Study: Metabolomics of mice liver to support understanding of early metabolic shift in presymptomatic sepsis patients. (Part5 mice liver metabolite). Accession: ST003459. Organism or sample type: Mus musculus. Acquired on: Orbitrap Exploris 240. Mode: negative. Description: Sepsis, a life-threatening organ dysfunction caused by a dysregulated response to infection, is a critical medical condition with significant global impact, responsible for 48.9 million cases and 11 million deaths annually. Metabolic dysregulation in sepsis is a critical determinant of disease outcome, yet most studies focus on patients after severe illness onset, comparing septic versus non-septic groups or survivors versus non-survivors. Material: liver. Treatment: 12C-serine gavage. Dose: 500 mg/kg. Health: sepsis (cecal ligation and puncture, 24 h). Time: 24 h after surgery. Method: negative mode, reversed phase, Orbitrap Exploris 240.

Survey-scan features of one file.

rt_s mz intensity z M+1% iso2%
295 265.890 5.6e4 - - -
295 275.918 5.5e4 - - -
295 201.889 5.4e4 - - -
295 289.934 3.8e4 - - -
296 361.961 9.2e4 - - -
296 351.932 5.6e4 - - -
297 229.874 2.4e5 - - -
297 251.104 1.8e5 - - -
297 221.842 1.6e5 - - -
297 163.929 5.3e4 - - -
297 385.997 4.5e4 - - -
297 375.968 3.8e4 - - -
298 180.900 2.7e5 - - -
298 219.845 2.4e5 - - -
298 307.856 1.5e5 - - -
298 326.830 1.4e5 - - -
299 336.859 2.8e5 - - -
299 98.907 4.1e4 - - -
299 297.827 3.9e4 - - -
299 334.864 3.9e4 - - -
299 133.907 7.1e4 - - -
299 328.828 6.4e4 - - -
299 226.901 4.4e4 - - -
299 533.774 4.2e4 1 46 -
300 476.093 2.3e5 - - -
300 325.989 1.5e5 - - -
300 383.114 1.4e5 - - -
300 327.987 8.5e4 - - -
300 382.010 6.2e4 - - -
300 653.155 3.9e4 - - -
301 346.047 2.1e5 - - -
301 336.018 1.9e5 - - -
301 172.868 1.6e5 - - -
301 248.887 9.7e4 - - -
301 138.907 8.4e4 - - -
301 149.887 7.8e4 - - -
301 320.092 3.8e4 - - -
301 286.189 2.0e5 - - -
301 197.890 9.7e4 - - -
301 316.801 5.5e4 - - -
301 207.919 5.4e4 - - -
301 554.720 4.4e4 - - -
302 756.485 1.4e5 - - -
302 245.096 9.3e4 - - -
303 401.967 2.2e5 1 26 -
303 396.141 1.4e5 - - -
303 157.931 5.8e4 - - -
303 480.174 5.6e4 - - -
303 229.937 5.1e4 - - -
303 359.054 5.0e4 - - -
303 205.035 4.6e4 - - -
303 320.173 2.7e5 1 22 -
303 571.131 2.7e5 - - -
303 589.073 2.5e5 - - -
303 335.061 1.8e5 - - -
303 557.136 1.7e5 - - -
303 588.066 1.6e5 - - -
303 135.032 1.6e5 - - -
303 232.931 1.3e5 1 13 -
303 431.063 1.2e5 - - -
303 635.079 1.2e5 - - -
303 366.998 1.1e5 - - -
303 326.057 1.1e5 - - -
303 339.838 1.0e5 - - -
303 427.915 7.8e4 - - -
303 735.004 7.7e4 - - -
303 383.042 7.7e4 - - -
303 408.002 7.0e4 - - -
303 397.031 5.3e4 - - -
303 203.087 4.9e4 - - -
303 143.952 4.7e4 - - -
303 511.920 4.3e4 - - -
303 110.976 4.3e4 - - -
303 389.943 3.9e4 - - -
304 628.153 2.8e5 - - -
304 512.929 8.0e4 - - -
304 429.912 7.6e4 - - -
304 395.932 4.1e4 - - -
304 466.923 4.0e4 - - -
305 459.996 6.9e4 - - -
305 414.945 5.2e4 - - -
305 484.937 4.3e4 - - -
305 272.162 1.1e5 - - -
306 126.881 1.9e5 - - -
306 679.080 6.7e4 - - -
307 267.098 1.0e5 - - -
307 220.065 6.6e4 - - -
307 227.905 4.6e4 - - -
307 415.231 3.8e4 - - -
307 161.850 9.0e4 - - -
307 197.808 8.3e4 - - -
307 330.167 8.0e4 - - -
307 432.123 6.9e4 - - -
307 324.168 5.2e4 - - -
307 282.084 4.2e4 - - -
308 346.046 2.2e5 - - -
308 336.018 2.1e5 - - -
308 325.990 1.8e5 - - -
308 202.072 1.4e5 - - -
308 327.986 1.1e5 - - -
308 506.274 8.1e4 - - -
308 428.215 6.6e4 - - -
308 301.050 6.4e4 - - -
308 338.015 6.0e4 - - -
309 346.057 1.4e5 - - -
309 536.113 9.8e4 - - -
309 278.115 9.7e4 - - -
309 294.110 7.9e4 - - -
310 316.152 7.0e4 - - -
310 462.067 5.0e4 - - -
311 359.947 2.2e5 1 24 64
311 369.976 1.4e5 - - -
311 380.005 9.4e4 - - -
311 335.007 8.1e4 - - -
311 465.787 6.0e4 - - -
311 656.715 4.3e4 - - -
311 371.973 4.2e4 - - -
312 251.104 2.4e5 - - -
312 138.056 2.3e5 - - -
312 485.284 1.4e5 - - -
312 326.968 7.7e4 - - -
312 316.940 7.7e4 - - -
312 306.911 6.4e4 - - -
312 343.199 5.6e4 - - -
312 210.885 5.6e4 - - -
312 98.907 4.0e4 - - -
313 533.204 1.7e5 - - -
313 357.225 6.0e4 - - -
313 136.872 4.1e4 - - -
313 203.886 3.8e4 - - -
314 207.837 2.5e5 - - -
314 205.840 2.5e5 - - -
314 163.847 9.7e4 - - -
314 219.863 8.1e4 - - -
314 223.902 6.5e4 - - -
314 189.870 4.7e4 - - -
314 197.902 1.9e5 - - -
314 308.125 1.4e5 - - -
314 311.974 1.2e5 - - -
314 313.971 8.3e4 - - -
314 511.793 8.2e4 - - -
314 213.873 5.6e4 - - -
314 199.805 4.2e4 - - -
315 332.031 2.3e5 - - -
315 322.003 1.8e5 - - -
315 287.034 8.2e4 - - -
315 163.929 6.9e4 - - -
315 195.811 6.4e4 - - -
315 308.864 6.3e4 - - -
315 133.907 6.2e4 - - -
316 180.900 3.0e5 - - -
316 257.913 8.8e4 - - -
316 482.790 6.0e4 1 29 -
316 338.859 8.2e4 - - -
316 281.114 7.9e4 - - -
316 453.786 6.2e4 - - -
316 203.906 5.8e4 - - -
316 554.720 5.3e4 - - -
316 316.801 4.6e4 - - -
317 209.834 8.7e4 - - -
317 199.899 6.8e4 - - -
317 129.867 6.4e4 - - -
317 187.873 6.0e4 - - -
318 460.205 1.2e5 - - -
318 429.210 5.1e4 - - -
318 233.097 2.9e5 - - -
318 357.961 1.7e5 - - -
318 321.985 1.4e5 - - -
318 344.182 1.2e5 - - -
318 359.958 1.1e5 - - -
318 248.887 1.0e5 - - -
318 332.014 9.3e4 - - -
318 375.968 8.6e4 - - -
318 385.997 7.4e4 - - -
318 377.966 5.3e4 - - -
318 476.776 4.0e4 - - -
319 360.062 2.6e5 - - -
319 350.034 2.2e5 - - -
319 340.005 1.4e5 - - -
319 342.002 1.2e5 - - -
319 531.221 1.1e5 - - -
319 315.065 7.4e4 - - -
319 486.268 6.4e4 - - -
319 352.031 6.0e4 - - -
320 400.231 4.8e4 - - -
320 382.993 3.0e5 - - -
320 427.991 2.9e5 - - -
320 409.930 2.5e5 - - -
320 417.962 2.2e5 1 16 37
320 372.964 1.9e5 - - -
320 351.056 1.5e5 - - -
320 482.918 1.3e5 - - -
320 151.027 1.1e5 - - -
320 346.162 5.3e4 - - -
320 374.961 5.2e4 - - -
320 527.915 4.5e4 - - -
320 484.919 4.2e4 - - -
320 450.982 4.2e4 - - -
320 380.967 4.1e4 - - -
321 309.109 1.9e5 - - -
321 295.094 1.7e5 - - -
321 277.083 9.0e4 - - -
321 290.118 5.6e4 - - -
322 292.130 2.0e5 - - -
322 721.401 1.8e5 - - -
322 131.035 1.2e5 - - -
322 255.900 4.7e4 - - -
322 316.151 4.1e4 - - -
322 438.162 6.4e4 - - -
323 326.830 1.6e5 - - -
323 312.095 8.1e4 - - -
323 297.827 4.1e4 - - -
324 292.167 1.3e5 - - -
324 185.845 1.2e5 - - -
324 231.871 9.3e4 - - -
324 316.801 5.0e4 - - -
324 243.890 4.6e4 - - -
324 210.867 4.1e4 - - -
324 250.884 3.8e4 - - -
325 229.874 2.6e5 - - -
325 373.220 2.3e5 - - -
325 240.855 7.6e4 - - -
325 378.134 6.2e4 - - -
325 275.880 5.4e4 - - -
325 307.856 1.5e5 - - -
325 246.965 3.8e4 - - -
326 211.918 2.2e5 - - -
326 144.067 1.6e5 - - -
326 167.928 1.3e5 - - -
326 161.850 1.3e5 - - -
326 163.847 1.2e5 - - -
326 209.834 1.1e5 - - -
326 238.875 1.0e5 - - -
326 219.863 1.0e5 - - -
326 389.984 9.9e4 - - -
326 255.822 9.5e4 - - -
326 257.819 9.5e4 - - -
326 201.889 8.7e4 - - -
326 195.811 7.4e4 - - -
326 400.013 7.3e4 - - -
326 228.846 6.3e4 - - -
326 293.885 6.0e4 - - -
326 410.042 5.8e4 - - -
326 248.904 5.7e4 - - -
326 199.805 5.3e4 - - -
326 123.878 5.1e4 - - -
326 252.916 5.1e4 - - -
326 91.912 5.0e4 - - -
326 283.856 4.3e4 - - -
326 230.843 4.1e4 - - -
326 165.844 4.1e4 - - -
326 242.887 3.8e4 - - -
327 233.097 1.3e5 - - -
327 197.808 8.6e4 - - -
327 187.873 6.5e4 - - -
327 265.851 6.5e4 - - -
327 357.961 5.9e4 - - -
327 133.907 5.7e4 - - -
327 656.715 4.6e4 - - -
327 170.833 1.4e5 - - -
327 189.858 1.2e5 - - -
327 197.890 9.7e4 - - -
327 189.870 4.3e4 - - -
327 521.774 4.0e4 - - -
327 242.852 3.8e4 - - -
328 219.845 2.5e5 - - -
328 279.099 2.3e5 - - -
328 221.842 1.7e5 - - -
328 238.858 1.1e5 - - -
328 149.887 8.5e4 - - -
328 258.916 7.9e4 - - -
328 185.884 4.1e4 - - -
328 158.847 3.8e4 - - -
329 183.848 1.9e5 - - -
329 182.897 1.1e5 - - -
329 153.900 9.3e4 - - -
329 148.879 7.3e4 - - -
329 213.915 7.0e4 - - -
329 328.827 6.1e4 - - -
329 207.976 4.5e4 - - -
329 267.848 4.4e4 - - -
329 233.861 4.0e4 - - -
329 223.840 3.9e4 - - -
330 112.040 1.4e5 - - -
330 199.007 4.4e4 - - -
330 386.118 4.1e4 - - -
331 217.119 1.6e5 - - -
331 385.032 1.5e5 - - -
331 296.987 1.5e5 - - -
331 263.026 1.4e5 - - -
331 232.931 1.4e5 1 18 -
331 286.177 1.2e5 - - -
331 360.177 1.0e5 - - -
331 298.984 9.6e4 - - -
331 548.132 8.8e4 - - -
331 352.100 8.4e4 - - -
331 638.916 7.2e4 - - -
331 229.937 6.9e4 - - -
331 185.947 5.6e4 - - -
331 175.942 5.6e4 - - -
331 435.146 2.9e5 - - -
331 489.167 2.7e5 - - -
331 512.156 2.5e5 - - -
331 442.173 2.4e5 - - -
331 685.285 1.9e5 - - -
331 363.050 1.9e5 - - -
331 513.162 1.7e5 - - -
331 326.060 1.6e5 - - -
331 287.088 1.5e5 - - -
331 359.055 1.5e5 - - -
331 436.135 1.3e5 - - -
331 154.089 1.3e5 - - -
331 488.178 1.3e5 - - -
331 447.177 1.2e5 - - -
331 171.116 1.2e5 - - -
331 255.045 1.2e5 - - -
331 309.013 1.1e5 - - -
331 188.941 1.1e5 1 17 -
331 480.145 1.0e5 - - -
331 390.150 9.6e4 - - -
331 457.146 9.1e4 - - -
331 240.109 9.0e4 - - -
331 591.106 8.4e4 - - -
331 288.091 8.1e4 - - -
331 335.043 8.0e4 - - -
331 325.013 7.1e4 - - -
331 262.018 7.0e4 - - -
331 305.989 7.0e4 - - -
331 429.977 6.7e4 - - -
331 766.040 6.6e4 - - -
331 157.931 6.0e4 - - -
331 309.983 5.9e4 - - -
331 684.139 5.7e4 - - -
331 473.988 5.5e4 - - -
331 143.952 5.2e4 - - -
331 302.080 5.2e4 - - -
331 301.988 5.0e4 - - -
331 503.152 4.8e4 - - -
331 272.048 4.7e4 - - -
331 306.028 4.3e4 - - -
331 295.999 4.1e4 - - -
331 344.007 4.0e4 - - -
331 367.027 3.8e4 - - -
331 346.007 3.8e4 - - -
332 241.083 2.4e5 - - -
332 357.226 2.0e5 - - -
332 321.001 1.9e5 - - -
332 277.060 1.7e5 - - -
332 386.039 1.7e5 - - -
332 376.011 1.6e5 1 9 27
332 463.982 1.4e5 - - -
332 331.030 1.3e5 - - -
332 315.049 1.2e5 - - -
332 316.038 1.2e5 - - -
332 274.141 8.9e4 - - -
332 310.118 8.8e4 - - -
332 330.022 8.8e4 - - -
332 322.998 8.1e4 - - -
332 316.057 7.1e4 - - -
332 279.057 6.6e4 - - -
332 557.154 6.4e4 - - -
332 319.993 4.5e4 - - -
333 320.173 1.2e5 - - -
333 143.935 8.1e4 - - -
333 388.173 4.5e4 - - -
333 426.089 1.2e5 - - -
333 392.128 1.2e5 - - -
333 435.111 1.1e5 - - -
333 453.170 6.8e4 - - -
334 419.046 2.8e5 - - -
334 426.072 2.4e5 - - -
334 601.197 2.2e5 - - -
334 318.010 1.9e5 - - -
334 147.045 1.7e5 - - -
334 322.980 1.5e5 - - -
334 373.209 1.4e5 - - -
334 371.266 1.4e5 - - -
334 420.035 1.2e5 - - -
334 351.005 1.2e5 - - -
334 253.968 1.0e5 - - -
334 326.992 9.2e4 - - -
334 232.059 8.3e4 - - -
334 308.007 7.2e4 - - -
334 297.978 5.5e4 - - -
334 294.030 4.9e4 - - -
334 117.056 4.8e4 - - -
334 266.012 4.3e4 - - -
334 353.020 4.2e4 - - -
334 749.939 4.0e4 - - -
335 497.062 1.9e5 - - -
335 254.976 1.9e5 - - -
335 377.989 1.8e5 - - -
335 367.961 1.7e5 1 13 28
335 312.951 1.7e5 - - -
335 455.932 1.4e5 1 17 26
335 355.000 1.3e5 - - -
335 288.937 1.2e5 - - -
335 297.939 1.0e5 - - -
335 374.049 1.0e5 - - -
335 306.999 9.5e4 - - -
